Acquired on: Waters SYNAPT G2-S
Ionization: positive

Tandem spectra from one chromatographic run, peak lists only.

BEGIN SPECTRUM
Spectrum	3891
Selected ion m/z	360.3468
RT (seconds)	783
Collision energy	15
n mz rel_int
1 360.3469 999
2 321.8841 27
3 270.2385 24
4 269.2950 39
5 268.2906 310
6 234.1417 28
7 166.0386 75
8 151.1754 202
9 92.0602 27
10 91.0567 151
END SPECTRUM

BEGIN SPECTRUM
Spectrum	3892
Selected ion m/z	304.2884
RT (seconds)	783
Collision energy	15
n mz rel_int
1 304.2871 999
2 263.9964 46
3 212.2322 631
4 204.0757 71
5 203.0911 52
6 200.9298 74
7 181.1052 83
8 138.1554 106
9 122.0994 52
10 91.0562 382
END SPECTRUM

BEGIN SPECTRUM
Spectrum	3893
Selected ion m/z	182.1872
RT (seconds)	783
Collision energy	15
n mz rel_int
1 182.1886 658
2 182.1837 196
3 168.0443 446
4 167.0666 617
5 165.0999 319
6 161.9337 999
7 159.9892 404
8 147.0915 361
9 115.0313 446
10 102.0347 786
END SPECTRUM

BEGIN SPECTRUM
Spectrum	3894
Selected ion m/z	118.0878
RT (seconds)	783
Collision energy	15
n mz rel_int
1 118.0857 999
2 93.0463 596
END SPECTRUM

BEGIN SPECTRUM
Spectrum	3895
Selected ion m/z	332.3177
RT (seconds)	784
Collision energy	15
n mz rel_int
1 332.3171 999
2 282.2742 8
3 279.8743 6
4 278.8762 9
5 241.2665 79
6 240.2620 388
7 186.1278 7
8 108.0810 5
9 92.0606 30
10 91.0570 181
END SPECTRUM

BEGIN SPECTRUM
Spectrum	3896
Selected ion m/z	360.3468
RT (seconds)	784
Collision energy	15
n mz rel_int
1 360.3468 999
2 338.1940 21
3 305.1462 22
4 301.8150 92
5 278.1120 83
6 276.0837 27
7 269.2949 76
8 268.2923 459
9 135.0818 20
10 91.0572 143
END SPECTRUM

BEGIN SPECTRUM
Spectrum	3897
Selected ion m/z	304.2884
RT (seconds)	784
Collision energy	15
n mz rel_int
1 304.2880 999
2 269.9443 36
3 252.0783 35
4 214.2458 78
5 212.2314 694
6 204.1371 63
7 179.1236 34
8 131.0863 41
9 91.0575 247
10 65.0425 35
END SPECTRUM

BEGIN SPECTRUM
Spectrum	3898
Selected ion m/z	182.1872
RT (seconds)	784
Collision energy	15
n mz rel_int
1 182.1864 999
2 168.0455 200
3 150.0353 311
4 142.9512 200
5 138.1246 344
6 127.0528 466
7 108.0842 355
8 96.0709 222
9 85.0697 411
10 83.0887 266
END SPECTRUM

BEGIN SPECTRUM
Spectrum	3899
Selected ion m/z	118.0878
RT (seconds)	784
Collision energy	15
n mz rel_int
1 118.0874 999
2 93.0486 390
3 51.3886 289
END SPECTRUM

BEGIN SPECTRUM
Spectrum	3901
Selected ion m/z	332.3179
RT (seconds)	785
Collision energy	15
n mz rel_int
1 332.3174 999
2 256.2583 11
3 248.2617 14
4 241.2663 62
5 240.2625 563
6 92.0602 12
7 91.0570 189
8 82.0649 40
9 65.0420 16
10 58.0682 14
END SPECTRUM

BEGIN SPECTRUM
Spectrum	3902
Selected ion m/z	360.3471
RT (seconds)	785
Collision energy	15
n mz rel_int
1 360.3465 999
2 345.2030 19
3 289.7541 18
4 276.8406 60
5 269.2905 77
6 268.2897 484
7 266.7990 52
8 233.1603 20
9 95.0892 16
10 91.0573 193
END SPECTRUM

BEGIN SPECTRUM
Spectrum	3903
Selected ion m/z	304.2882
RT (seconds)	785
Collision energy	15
n mz rel_int
1 304.2885 999
2 287.1905 119
3 266.9548 85
4 213.2369 70
5 212.2452 110
6 212.2318 860
7 92.0623 103
8 91.0577 518
9 91.0549 186
10 69.0723 117
END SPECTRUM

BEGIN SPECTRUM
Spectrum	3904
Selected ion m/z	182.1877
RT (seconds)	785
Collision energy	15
n mz rel_int
1 182.1883 571
2 150.0388 303
3 137.1089 999
4 127.9229 351
5 124.0575 731
6 110.0718 482
7 57.0842 266
END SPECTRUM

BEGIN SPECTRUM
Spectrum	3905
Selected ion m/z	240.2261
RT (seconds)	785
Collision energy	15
n mz rel_int
1 240.2290 515
2 235.8356 386
3 213.0323 483
4 204.1333 419
5 177.0583 645
6 157.1303 386
7 134.0961 999
8 133.1041 451
9 130.9614 741
10 127.0969 838
END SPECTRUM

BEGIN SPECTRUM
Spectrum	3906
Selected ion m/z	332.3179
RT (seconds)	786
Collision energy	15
n mz rel_int
1 332.3179 999
2 242.2653 20
3 241.2663 150
4 240.2621 509
5 226.9205 9
6 175.8482 42
7 159.1134 8
8 92.0587 7
9 91.0567 200
10 58.0690 21
END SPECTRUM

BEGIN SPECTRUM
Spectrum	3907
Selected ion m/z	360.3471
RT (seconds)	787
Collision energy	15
n mz rel_int
1 360.3460 999
2 301.1270 31
3 269.2969 155
4 268.2917 389
5 214.1541 29
6 163.0775 23
7 133.0655 36
8 120.0849 47
9 92.0594 25
10 91.0572 231
END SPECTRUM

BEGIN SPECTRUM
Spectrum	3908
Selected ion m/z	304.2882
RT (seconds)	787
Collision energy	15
n mz rel_int
1 304.2888 999
2 294.2018 158
3 243.0964 60
4 213.2377 118
5 212.2393 102
6 212.2316 525
7 191.1518 59
8 91.0566 422
9 85.1022 85
10 58.0678 34
END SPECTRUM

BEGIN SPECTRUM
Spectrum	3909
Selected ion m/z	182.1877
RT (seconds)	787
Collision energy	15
n mz rel_int
1 182.1864 281
2 152.0593 999
3 133.0530 301
END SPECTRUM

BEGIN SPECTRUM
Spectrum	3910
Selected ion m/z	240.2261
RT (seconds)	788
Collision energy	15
n mz rel_int
1 240.2247 698
2 215.1749 444
3 214.0191 539
4 154.0833 301
5 151.1074 603
6 143.0897 618
7 122.9605 523
8 119.0789 381
9 94.0666 571
10 84.0827 999
END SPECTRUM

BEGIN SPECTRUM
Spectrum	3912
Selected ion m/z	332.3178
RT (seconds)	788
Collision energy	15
n mz rel_int
1 332.3180 999
2 296.8428 13
3 293.0968 17
4 271.6999 15
5 242.2723 15
6 241.2669 39
7 241.2602 27
8 240.2621 446
9 92.0602 17
10 91.0565 168
END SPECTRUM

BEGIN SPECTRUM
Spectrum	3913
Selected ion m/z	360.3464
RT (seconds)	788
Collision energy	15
n mz rel_int
1 360.3467 999
2 310.0738 22
3 270.3004 40
4 269.2949 66
5 269.2884 35
6 268.2910 383
7 204.0102 58
8 184.0704 32
9 149.1066 25
10 91.0574 368
END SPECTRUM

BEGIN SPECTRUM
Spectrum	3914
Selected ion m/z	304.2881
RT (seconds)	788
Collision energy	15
n mz rel_int
1 304.2877 999
2 267.2374 69
3 219.1135 52
4 213.2319 59
5 212.2660 50
6 212.2320 854
7 207.0729 190
8 109.0662 63
9 91.0573 240
10 85.0425 56
END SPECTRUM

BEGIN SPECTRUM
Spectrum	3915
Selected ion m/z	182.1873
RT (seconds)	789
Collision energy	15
n mz rel_int
1 147.0327 333
2 137.1092 566
3 133.8790 999
4 124.0764 266
5 109.0834 394
6 108.0818 416
7 104.0704 450
8 100.1166 316
9 93.0613 633
END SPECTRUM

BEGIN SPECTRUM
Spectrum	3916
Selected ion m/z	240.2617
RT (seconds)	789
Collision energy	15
n mz rel_int
1 240.2617 999
2 224.1035 126
3 223.0799 146
4 221.1596 187
5 184.0298 333
6 154.1256 146
7 115.0567 131
8 84.0811 292
9 83.0888 166
10 63.9277 338
END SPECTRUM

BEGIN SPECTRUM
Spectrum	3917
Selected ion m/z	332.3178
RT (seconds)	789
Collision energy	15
n mz rel_int
1 332.3177 999
2 288.1825 6
3 259.1154 6
4 241.2645 115
5 240.2618 481
6 200.9036 6
7 150.0853 7
8 116.0725 9
9 92.0594 23
10 91.0568 248
END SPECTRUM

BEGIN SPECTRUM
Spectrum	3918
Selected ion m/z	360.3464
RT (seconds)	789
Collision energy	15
n mz rel_int
1 360.3464 999
2 352.4138 24
3 347.4291 46
4 269.2926 113
5 268.2911 508
6 241.2651 21
7 233.0689 21
8 227.9046 25
9 91.0567 169
10 65.0401 21
END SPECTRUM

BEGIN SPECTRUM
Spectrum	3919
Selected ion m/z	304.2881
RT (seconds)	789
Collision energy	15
n mz rel_int
1 304.2884 999
2 261.2960 41
3 246.1797 33
4 244.2044 31
5 213.2366 117
6 212.2314 377
7 201.1608 42
8 166.0949 50
9 145.0696 57
10 91.0564 260
END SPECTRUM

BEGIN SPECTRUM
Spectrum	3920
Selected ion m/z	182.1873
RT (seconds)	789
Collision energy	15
n mz rel_int
1 182.1888 379
2 168.0414 318
3 140.1042 530
4 120.0837 242
5 100.1129 999
END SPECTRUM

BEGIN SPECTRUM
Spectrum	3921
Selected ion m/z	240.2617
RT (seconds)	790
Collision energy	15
n mz rel_int
1 240.2623 999
2 238.0627 168
3 202.9538 154
4 164.0143 97
5 144.0823 247
6 127.0527 88
7 123.0575 362
8 118.0673 123
9 112.0788 207
10 91.0544 172
END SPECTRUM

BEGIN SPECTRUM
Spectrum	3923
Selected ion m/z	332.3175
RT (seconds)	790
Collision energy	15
n mz rel_int
1 332.3178 999
2 268.2409 15
3 264.2825 16
4 242.2684 15
5 241.2659 96
6 240.2622 654
7 229.2803 15
8 225.8001 17
9 177.1351 17
10 91.0567 264
END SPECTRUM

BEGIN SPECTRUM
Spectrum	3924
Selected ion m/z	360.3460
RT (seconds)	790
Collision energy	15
n mz rel_int
1 360.3461 999
2 337.8393 48
3 293.9787 61
4 269.2936 107
5 268.2902 411
6 259.2628 88
7 217.8567 31
8 161.0305 88
9 112.1151 28
10 91.0561 142
END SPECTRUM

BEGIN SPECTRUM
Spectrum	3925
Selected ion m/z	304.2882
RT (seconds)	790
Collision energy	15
n mz rel_int
1 304.2885 999
2 213.2353 136
3 212.2324 317
4 212.0924 36
5 199.8425 24
6 184.2007 36
7 178.9573 53
8 117.0461 26
9 92.0916 42
10 91.0559 211
END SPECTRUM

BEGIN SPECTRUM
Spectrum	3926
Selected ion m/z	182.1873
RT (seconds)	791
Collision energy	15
n mz rel_int
1 182.1863 999
2 169.0616 527
3 135.0916 416
4 124.0740 856
5 113.0615 583
6 96.0815 943
7 77.0398 416
END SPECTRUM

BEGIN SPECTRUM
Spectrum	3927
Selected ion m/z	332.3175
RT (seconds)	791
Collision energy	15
n mz rel_int
1 332.3180 999
2 242.2660 8
3 241.2661 69
4 240.2890 9
5 240.2617 480
6 225.9065 12
7 216.8829 54
8 146.0919 15
9 92.0600 11
10 91.0569 145
END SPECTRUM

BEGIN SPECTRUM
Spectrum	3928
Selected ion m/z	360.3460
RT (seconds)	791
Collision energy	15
n mz rel_int
1 360.3466 999
2 346.2253 25
3 305.0890 26
4 285.1114 28
5 269.2912 87
6 268.2903 534
7 185.2319 25
8 168.1047 24
9 91.0563 256
10 63.0301 38
END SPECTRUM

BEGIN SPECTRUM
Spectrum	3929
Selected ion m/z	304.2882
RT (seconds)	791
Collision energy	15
n mz rel_int
1 304.2885 999
2 229.0816 44
3 213.2392 104
4 213.2339 136
5 212.2329 655
6 196.8753 50
7 172.1116 65
8 91.0565 244
9 65.0421 71
10 58.0694 42
END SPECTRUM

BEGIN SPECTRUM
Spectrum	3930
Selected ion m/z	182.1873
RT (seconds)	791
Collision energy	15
n mz rel_int
1 132.0720 999
2 125.0270 175
3 119.0621 94
END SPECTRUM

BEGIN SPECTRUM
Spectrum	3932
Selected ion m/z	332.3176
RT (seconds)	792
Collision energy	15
n mz rel_int
1 332.3176 999
2 254.9847 11
3 241.2650 91
4 240.2621 505
5 214.1726 11
6 184.0731 11
7 179.9487 8
8 167.0999 9
9 92.0592 22
10 91.0571 179
END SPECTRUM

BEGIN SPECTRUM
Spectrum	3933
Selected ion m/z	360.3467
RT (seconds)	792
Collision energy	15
n mz rel_int
1 360.3487 999
2 345.2730 20
3 310.1069 44
4 269.2938 263
5 268.2923 510
6 268.0596 30
7 253.2281 55
8 244.9053 19
9 242.1736 27
10 91.0570 227
END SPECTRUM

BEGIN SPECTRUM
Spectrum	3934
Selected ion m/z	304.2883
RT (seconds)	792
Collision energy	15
n mz rel_int
1 304.2872 667
2 291.1774 135
3 279.1135 103
4 263.1197 111
5 213.2345 118
6 212.2381 158
7 212.2312 999
8 122.0622 109
9 92.0592 111
10 91.0559 464
END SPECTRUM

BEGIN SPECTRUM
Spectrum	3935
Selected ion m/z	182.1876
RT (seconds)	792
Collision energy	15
n mz rel_int
1 182.1863 196
2 166.0612 74
3 155.0596 183
4 149.0878 87
5 134.9199 999
6 124.0764 100
7 110.0970 305
8 91.0551 109
9 80.0531 73
10 61.0140 148
END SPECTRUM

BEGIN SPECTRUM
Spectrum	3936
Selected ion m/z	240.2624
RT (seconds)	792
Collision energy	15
n mz rel_int
1 240.2621 999
2 223.0884 159
3 213.0831 414
4 202.9565 712
5 199.0894 202
6 196.0967 244
7 158.9737 404
8 140.1068 351
9 134.0658 266
END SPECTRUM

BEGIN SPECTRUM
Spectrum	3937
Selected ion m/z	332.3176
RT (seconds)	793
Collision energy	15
n mz rel_int
1 332.3177 999
2 242.2725 9
3 242.2641 8
4 241.2660 138
5 240.8391 9
6 240.2622 532
7 173.0941 8
8 149.0403 9
9 92.0602 8
10 91.0570 239
END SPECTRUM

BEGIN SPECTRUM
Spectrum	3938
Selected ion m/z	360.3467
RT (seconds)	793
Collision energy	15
n mz rel_int
1 360.3474 999
2 317.2126 22
3 270.2397 18
4 269.2955 46
5 268.2886 241
6 264.9344 27
7 234.1086 26
8 179.1762 30
9 125.0887 29
10 91.0568 109
END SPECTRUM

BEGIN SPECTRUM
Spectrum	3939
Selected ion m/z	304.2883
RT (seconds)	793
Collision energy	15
n mz rel_int
1 304.2916 999
2 304.2848 409
3 215.0307 88
4 212.2328 955
5 167.0850 111
6 151.1340 627
7 132.8731 132
8 106.0687 134
9 92.0592 97
10 91.0569 404
END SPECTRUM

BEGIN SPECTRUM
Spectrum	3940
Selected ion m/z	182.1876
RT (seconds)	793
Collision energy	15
n mz rel_int
1 182.1852 710
2 167.0630 421
3 165.9870 999
4 137.1067 785
5 100.1174 683
6 95.0612 999
7 59.9200 526
END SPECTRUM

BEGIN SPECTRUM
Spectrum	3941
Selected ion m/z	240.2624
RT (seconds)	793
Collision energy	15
n mz rel_int
1 240.2655 681
2 240.2593 999
3 222.1430 363
4 194.9574 256
5 181.1652 298
6 160.0585 238
7 151.0887 304
8 147.0926 310
9 82.8815 548
10 78.8836 274
END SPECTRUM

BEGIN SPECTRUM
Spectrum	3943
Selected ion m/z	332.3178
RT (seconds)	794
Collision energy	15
n mz rel_int
1 332.3179 999
2 241.2652 103
3 240.2625 640
4 200.1763 13
5 95.1311 12
6 92.0607 15
7 91.0569 193
8 59.9916 14
9 59.0830 12
10 58.0686 18
END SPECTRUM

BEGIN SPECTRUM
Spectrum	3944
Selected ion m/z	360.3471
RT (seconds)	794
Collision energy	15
n mz rel_int
1 360.3461 999
2 324.1868 36
3 269.2929 104
4 268.8941 27
5 268.2921 528
6 268.2863 176
7 162.1249 30
8 130.9899 30
9 93.0637 48
10 91.0568 235
END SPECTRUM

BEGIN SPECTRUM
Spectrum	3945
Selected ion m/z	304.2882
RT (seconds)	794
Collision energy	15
n mz rel_int
1 304.2875 999
2 289.1801 40
3 262.2264 65
4 213.2397 63
5 212.2374 171
6 212.2295 340
7 164.0990 214
8 160.1105 40
9 93.0736 61
10 91.0564 546
END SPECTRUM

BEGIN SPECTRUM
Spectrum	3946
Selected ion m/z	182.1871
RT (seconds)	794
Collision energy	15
n mz rel_int
1 182.1893 244
2 168.0694 276
3 168.0412 210
4 165.0656 210
5 150.0756 159
6 137.1093 319
7 106.0695 999
8 83.0885 542
END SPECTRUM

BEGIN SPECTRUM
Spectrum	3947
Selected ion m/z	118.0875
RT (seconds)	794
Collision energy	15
n mz rel_int
1 118.0864 999
END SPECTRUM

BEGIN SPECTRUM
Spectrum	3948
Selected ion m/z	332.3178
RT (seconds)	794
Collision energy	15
n mz rel_int
1 332.3173 999
2 282.1317 11
3 242.2641 7
4 241.2645 74
5 240.2622 500
6 215.1128 7
7 111.0937 6
8 92.0601 15
9 91.0573 136
10 58.0671 9
END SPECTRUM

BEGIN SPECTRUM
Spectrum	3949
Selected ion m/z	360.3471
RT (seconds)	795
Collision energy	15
n mz rel_int
1 360.3465 999
2 297.0537 28
3 291.1470 68
4 269.2998 49
5 269.2894 61
6 268.2924 384
7 253.1043 23
8 195.0831 35
9 92.0608 27
10 91.0563 143
END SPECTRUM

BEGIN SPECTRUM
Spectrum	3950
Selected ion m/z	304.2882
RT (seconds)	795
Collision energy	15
n mz rel_int
1 304.2885 999
2 241.9169 76
3 213.2333 127
4 212.2314 543
5 163.1479 36
6 161.1040 40
7 136.0850 36
8 92.0621 104
9 91.0566 214
10 58.9354 45
END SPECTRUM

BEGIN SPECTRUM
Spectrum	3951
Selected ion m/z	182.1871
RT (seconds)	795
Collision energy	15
n mz rel_int
1 182.1877 999
2 168.3857 555
3 119.1778 222
4 112.6334 291
5 101.3132 458
6 81.0755 389
7 70.0413 540
8 57.8506 250
9 57.7208 264
END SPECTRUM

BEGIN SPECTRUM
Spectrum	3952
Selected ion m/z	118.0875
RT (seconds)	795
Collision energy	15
n mz rel_int
1 118.0902 845
2 59.0753 999
END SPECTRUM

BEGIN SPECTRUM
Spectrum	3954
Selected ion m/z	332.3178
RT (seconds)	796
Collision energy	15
n mz rel_int
1 332.3180 999
2 320.0056 13
3 241.2655 161
4 240.2623 547
5 182.9420 12
6 179.8360 15
7 173.8437 34
8 162.0248 15
9 92.0602 15
10 91.0571 250
END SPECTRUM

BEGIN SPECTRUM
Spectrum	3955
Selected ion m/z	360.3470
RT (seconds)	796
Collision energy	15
n mz rel_int
1 360.3459 999
2 290.0971 129
3 269.2952 55
4 268.2897 735
5 225.0985 35
6 199.9136 32
7 163.0780 29
8 159.8544 102
9 91.0571 205
10 69.0359 46
END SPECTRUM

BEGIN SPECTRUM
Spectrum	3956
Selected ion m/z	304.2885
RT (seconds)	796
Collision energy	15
n mz rel_int
1 304.2889 999
2 272.1994 118
3 265.9572 54
4 264.9940 56
5 256.7170 48
6 213.2366 200
7 212.2337 974
8 121.1023 55
9 91.0568 331
10 65.0432 101
END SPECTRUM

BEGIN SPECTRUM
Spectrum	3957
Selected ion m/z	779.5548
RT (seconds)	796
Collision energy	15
n mz rel_int
1 768.8036 197
2 767.0460 230
3 659.3068 204
4 597.4973 188
5 590.8090 333
6 549.3323 259
7 404.8200 281
8 386.2468 184
9 304.7686 999
10 121.0856 223
END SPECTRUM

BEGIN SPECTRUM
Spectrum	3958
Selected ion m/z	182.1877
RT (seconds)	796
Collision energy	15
n mz rel_int
1 169.5744 885
2 149.2132 999
3 136.1106 742
4 115.0557 885
5 83.0884 685
6 76.2864 828
7 69.8640 400
END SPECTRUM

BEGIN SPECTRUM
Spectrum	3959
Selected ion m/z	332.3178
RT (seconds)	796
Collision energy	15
n mz rel_int
1 332.3179 999
2 282.2786 39
3 271.3065 8
4 244.1602 13
5 241.7282 9
6 241.2662 130
7 240.2618 485
8 161.1523 20
9 92.0625 11
10 91.0574 185
END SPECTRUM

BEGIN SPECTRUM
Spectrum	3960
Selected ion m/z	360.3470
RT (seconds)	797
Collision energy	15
n mz rel_int
1 360.3471 999
2 324.8718 25
3 289.0951 19
4 269.2934 88
5 268.2905 325
6 268.1241 19
7 256.2523 19
8 190.1176 31
9 118.0667 24
10 91.0563 158
END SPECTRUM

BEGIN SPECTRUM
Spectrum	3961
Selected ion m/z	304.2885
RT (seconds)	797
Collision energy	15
n mz rel_int
1 304.2880 999
2 219.8445 40
3 213.2391 110
4 212.2317 759
5 200.2392 407
6 183.1134 39
7 119.9690 58
8 94.0741 37
9 92.0602 45
10 91.0560 539
END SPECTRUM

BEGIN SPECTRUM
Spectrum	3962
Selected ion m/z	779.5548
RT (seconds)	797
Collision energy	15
n mz rel_int
1 776.1337 541
2 765.6304 825
3 761.2938 490
4 721.6613 483
5 711.8386 586
6 704.8678 554
7 698.0568 774
8 647.9865 999
9 614.8689 425
10 215.1338 438
END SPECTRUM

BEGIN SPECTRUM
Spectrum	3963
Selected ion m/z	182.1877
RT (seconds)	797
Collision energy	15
n mz rel_int
1 182.1899 978
2 168.0441 999
3 111.0668 541
4 106.0665 624
END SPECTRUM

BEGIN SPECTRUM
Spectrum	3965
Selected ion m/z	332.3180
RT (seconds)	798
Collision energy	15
n mz rel_int
1 332.3185 999
2 317.7762 21
3 241.2663 103
4 240.2619 442
5 201.8639 16
6 131.0759 36
7 115.9532 17
8 92.0600 37
9 91.0572 175
10 52.0755 25
END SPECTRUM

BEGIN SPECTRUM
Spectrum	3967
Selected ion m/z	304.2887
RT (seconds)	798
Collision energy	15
n mz rel_int
1 304.2897 999
2 298.0125 68
3 287.1026 33
4 212.2322 555
5 163.0893 28
6 162.8270 44
7 137.0628 46
8 110.0695 40
9 92.0616 42
10 91.0568 466
END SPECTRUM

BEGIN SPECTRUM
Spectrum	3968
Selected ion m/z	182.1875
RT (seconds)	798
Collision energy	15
n mz rel_int
1 182.1882 617
2 128.0585 999
3 107.0506 340
4 106.0665 353
5 98.9767 446
6 93.0574 531
7 83.0898 765
8 69.0490 553
END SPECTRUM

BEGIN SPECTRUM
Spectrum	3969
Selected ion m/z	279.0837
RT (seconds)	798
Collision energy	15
n mz rel_int
1 279.0863 915
2 241.1682 171
3 201.0420 999
4 183.0335 168
5 173.0529 115
6 171.0348 130
7 167.9304 115
8 129.0710 148
9 129.0624 181
10 92.0404 422
END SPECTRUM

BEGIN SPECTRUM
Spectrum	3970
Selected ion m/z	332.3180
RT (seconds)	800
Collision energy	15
n mz rel_int
1 332.3190 999
2 242.2667 24
3 241.2671 79
4 240.2619 483
5 149.0228 6
6 92.0610 9
7 91.1164 9
8 91.0562 194
9 83.0525 6
10 58.0697 22
END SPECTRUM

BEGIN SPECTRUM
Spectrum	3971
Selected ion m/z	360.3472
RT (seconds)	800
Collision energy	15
n mz rel_int
1 360.3462 999
2 323.9271 22
3 270.2971 23
4 270.2308 23
5 269.2935 74
6 268.2906 478
7 226.2434 24
8 121.0644 34
9 92.0609 32
10 91.0549 92
END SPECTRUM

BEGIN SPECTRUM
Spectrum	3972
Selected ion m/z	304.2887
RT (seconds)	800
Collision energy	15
n mz rel_int
1 304.2877 999
2 233.1441 38
3 230.2445 36
4 213.2391 111
5 213.2336 71
6 212.2333 527
7 146.0671 43
8 133.0625 42
9 107.0905 39
10 91.0574 316
END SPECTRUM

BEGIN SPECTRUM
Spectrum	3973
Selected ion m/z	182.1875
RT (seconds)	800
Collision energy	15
n mz rel_int
1 182.1891 999
2 155.0548 236
3 146.0841 126
4 137.1065 124
5 137.0709 307
6 129.0704 173
7 119.0238 378
8 83.0868 132
END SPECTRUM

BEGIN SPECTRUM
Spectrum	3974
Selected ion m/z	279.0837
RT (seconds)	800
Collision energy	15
n mz rel_int
1 279.0831 365
2 262.1420 61
3 243.9130 68
4 235.1780 54
5 202.0475 231
6 201.0442 999
7 183.0339 50
8 173.0611 168
9 171.0334 79
10 78.0266 49
END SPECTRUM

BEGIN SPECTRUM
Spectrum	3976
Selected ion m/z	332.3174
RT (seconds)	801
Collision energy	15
n mz rel_int
1 332.3178 999
2 241.2649 92
3 240.2615 559
4 234.0366 10
5 149.8314 11
6 92.0598 36
7 91.8611 19
8 91.0565 206
9 63.0060 13
10 58.0696 23
END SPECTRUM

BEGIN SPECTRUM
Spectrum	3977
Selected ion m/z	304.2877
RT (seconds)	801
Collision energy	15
n mz rel_int
1 304.2870 999
2 265.0933 69
3 236.8964 70
4 212.2335 541
5 205.0696 52
6 198.9162 85
7 182.9177 64
8 132.1293 211
9 112.0501 380
10 91.0577 311
END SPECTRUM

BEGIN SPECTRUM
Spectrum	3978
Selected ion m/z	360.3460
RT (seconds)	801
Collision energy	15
n mz rel_int
1 360.3456 999
2 335.2686 20
3 295.9396 95
4 270.2301 32
5 269.2901 40
6 268.2906 336
7 233.7877 20
8 146.0247 88
9 133.8481 68
10 91.0566 119
END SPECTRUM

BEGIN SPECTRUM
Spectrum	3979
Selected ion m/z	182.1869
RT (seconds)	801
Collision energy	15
n mz rel_int
1 167.0388 999
2 154.0718 471
3 141.0693 245
4 137.1041 254
5 112.1264 302
6 106.0644 603
7 104.0709 254
8 100.1156 253
9 83.0886 575
END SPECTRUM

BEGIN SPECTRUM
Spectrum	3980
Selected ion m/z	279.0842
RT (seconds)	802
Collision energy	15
n mz rel_int
1 279.0863 263
2 201.0427 999
3 173.0493 149
4 158.0942 81
5 157.0180 43
6 154.0767 93
7 147.0934 63
8 135.0793 48
9 133.0202 64
10 111.0753 77
END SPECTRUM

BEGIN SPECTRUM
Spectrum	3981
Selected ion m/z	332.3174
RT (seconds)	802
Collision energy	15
n mz rel_int
1 332.3176 999
2 325.3814 26
3 280.8797 10
4 256.1227 39
5 241.2646 139
6 240.2616 475
7 232.1129 12
8 92.0610 20
9 91.0572 219
10 58.0683 11
END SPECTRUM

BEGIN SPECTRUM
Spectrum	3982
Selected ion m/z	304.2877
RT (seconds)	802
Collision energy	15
n mz rel_int
1 304.2889 999
2 289.2246 45
3 246.1424 74
4 216.9247 45
5 214.2420 123
6 213.2381 81
7 212.2319 788
8 158.0820 50
9 138.0659 42
10 91.0570 406
END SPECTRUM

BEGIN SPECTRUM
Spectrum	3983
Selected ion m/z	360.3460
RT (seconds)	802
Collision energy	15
n mz rel_int
1 360.3468 999
2 343.1690 24
3 318.8266 29
4 280.8661 19
5 270.2990 20
6 269.2953 27
7 269.2887 31
8 268.2896 535
9 91.0560 109
10 70.0669 18
END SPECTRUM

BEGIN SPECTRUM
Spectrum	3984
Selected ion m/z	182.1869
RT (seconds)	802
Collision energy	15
n mz rel_int
1 182.1885 340
2 165.0993 595
3 150.0365 680
4 139.0482 914
5 112.1143 340
6 110.0732 999
7 107.0760 298
8 106.0678 361
9 92.0828 744
END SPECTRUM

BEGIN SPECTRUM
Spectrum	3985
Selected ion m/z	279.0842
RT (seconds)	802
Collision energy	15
n mz rel_int
1 279.0837 673
2 268.8729 583
3 202.0434 154
4 201.0398 999
5 197.0732 72
6 183.0307 81
7 174.0489 77
8 173.0481 111
9 147.0339 82
10 65.0436 90
END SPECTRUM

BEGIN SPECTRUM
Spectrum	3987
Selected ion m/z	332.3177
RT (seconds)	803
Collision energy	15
n mz rel_int
1 332.3175 999
2 241.2659 76
3 240.2622 450
4 180.1859 18
5 107.0193 13
6 102.0006 14
7 91.0569 247
8 80.9081 33
9 75.0049 26
10 64.0054 16
END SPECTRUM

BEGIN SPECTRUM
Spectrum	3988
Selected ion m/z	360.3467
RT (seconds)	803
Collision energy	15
n mz rel_int
1 360.3468 999
2 325.1644 35
3 269.2969 88
4 268.2953 124
5 268.2891 324
6 215.0978 35
7 137.0683 30
8 123.1175 36
9 94.0981 35
10 91.0573 117
END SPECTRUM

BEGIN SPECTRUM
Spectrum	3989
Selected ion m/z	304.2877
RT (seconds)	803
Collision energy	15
n mz rel_int
1 304.2867 999
2 271.0891 67
3 245.2642 67
4 232.1280 43
5 213.2348 225
6 212.2327 780
7 198.8808 43
8 158.0820 46
9 124.0729 43
10 91.0569 414
END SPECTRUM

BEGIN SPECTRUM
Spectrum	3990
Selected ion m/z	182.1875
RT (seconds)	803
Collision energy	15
n mz rel_int
1 168.0411 333
2 165.0684 688
3 141.0702 377
4 139.1297 333
5 125.1125 488
6 106.0632 999
7 92.0518 843
8 85.8739 400
END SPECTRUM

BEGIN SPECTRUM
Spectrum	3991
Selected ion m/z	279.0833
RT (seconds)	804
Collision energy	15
n mz rel_int
1 279.0830 749
2 265.2845 127
3 243.2976 62
4 237.1224 81
5 219.0519 104
6 202.0445 66
7 201.1701 110
8 201.0438 999
9 173.0487 158
10 153.0719 95
END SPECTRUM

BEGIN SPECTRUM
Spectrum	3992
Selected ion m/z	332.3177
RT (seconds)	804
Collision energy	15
n mz rel_int
1 332.3174 999
2 294.2483 5
3 278.8699 6
4 257.9351 6
5 242.2713 9
6 241.2657 88
7 240.2620 544
8 92.0592 27
9 91.0565 203
10 58.0693 6
END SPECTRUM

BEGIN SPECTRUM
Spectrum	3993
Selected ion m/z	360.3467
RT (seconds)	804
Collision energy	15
n mz rel_int
1 360.3459 999
2 319.0171 17
3 314.1230 26
4 273.1552 18
5 269.2942 58
6 268.2891 384
7 189.0711 20
8 119.0859 31
9 92.0601 24
10 91.0566 77
END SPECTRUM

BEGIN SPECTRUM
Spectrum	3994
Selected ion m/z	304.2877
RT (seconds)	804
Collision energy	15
n mz rel_int
1 304.2885 999
2 269.1880 52
3 250.9602 47
4 232.1181 64
5 213.2364 146
6 212.2320 889
7 152.0178 52
8 142.0875 49
9 127.0567 51
10 91.0561 210
END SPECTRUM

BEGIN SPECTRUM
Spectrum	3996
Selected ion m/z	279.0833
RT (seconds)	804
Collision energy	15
n mz rel_int
1 279.0846 281
2 263.2052 68
3 236.1589 94
4 219.1393 75
5 202.0480 122
6 201.0437 999
7 200.9030 71
8 173.0494 119
9 158.8249 74
10 118.9208 82
END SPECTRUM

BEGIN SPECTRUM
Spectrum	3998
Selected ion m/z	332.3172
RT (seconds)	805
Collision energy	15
n mz rel_int
1 332.3173 999
2 305.8795 11
3 242.2652 7
4 241.2652 99
5 240.2621 369
6 136.1599 10
7 91.0571 176
8 84.8985 10
9 70.9682 8
10 68.0222 9
END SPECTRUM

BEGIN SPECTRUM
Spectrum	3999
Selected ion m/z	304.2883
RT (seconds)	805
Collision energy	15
n mz rel_int
1 304.2892 999
2 217.1652 34
3 212.2330 355
4 199.1078 42
5 179.0915 31
6 136.0213 39
7 134.0961 33
8 122.9589 75
9 121.0058 29
10 91.0571 245
END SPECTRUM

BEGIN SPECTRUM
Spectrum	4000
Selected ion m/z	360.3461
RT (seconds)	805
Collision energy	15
n mz rel_int
1 360.3470 999
2 336.0501 53
3 332.3881 55
4 308.2175 32
5 279.8560 35
6 269.2988 64
7 269.2912 66
8 268.2917 478
9 182.1152 29
10 91.0565 126
END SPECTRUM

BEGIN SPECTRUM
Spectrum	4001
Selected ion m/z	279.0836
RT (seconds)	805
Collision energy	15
n mz rel_int
1 279.0874 236
2 279.0813 656
3 233.0754 91
4 203.0518 119
5 202.0477 182
6 201.0430 999
7 173.0499 208
8 142.1319 86
9 128.0607 83
10 78.0440 78
END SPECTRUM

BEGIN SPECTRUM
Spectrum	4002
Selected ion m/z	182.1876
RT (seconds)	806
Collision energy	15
n mz rel_int
1 150.0357 343
2 116.1431 416
3 106.0664 732
4 83.0928 999
5 58.9537 637
END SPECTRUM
